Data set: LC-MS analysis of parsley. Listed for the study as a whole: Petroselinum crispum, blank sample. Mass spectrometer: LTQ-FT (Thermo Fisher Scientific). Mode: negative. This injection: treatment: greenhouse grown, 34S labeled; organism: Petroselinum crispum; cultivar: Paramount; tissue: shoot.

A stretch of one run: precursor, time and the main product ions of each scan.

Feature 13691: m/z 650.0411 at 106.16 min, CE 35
strong (>30%): 579.640 606.502 614.430 623.119 628.143 632.180 641.631
medium (5-30%): 577.852 589.802

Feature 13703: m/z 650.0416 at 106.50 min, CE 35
strong (>30%): 593.472 605.449 627.353
medium (5-30%): 518.112 597.258 606.639 614.256 621.697 635.628

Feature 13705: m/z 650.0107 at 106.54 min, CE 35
strong (>30%): 576.348 578.119 605.452 606.479 614.766 628.579 632.389
medium (5-30%): 622.904 634.636

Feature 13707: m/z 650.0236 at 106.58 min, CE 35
strong (>30%): 559.506 563.585 587.501 592.988 605.469 631.335 632.613 636.145 637.499
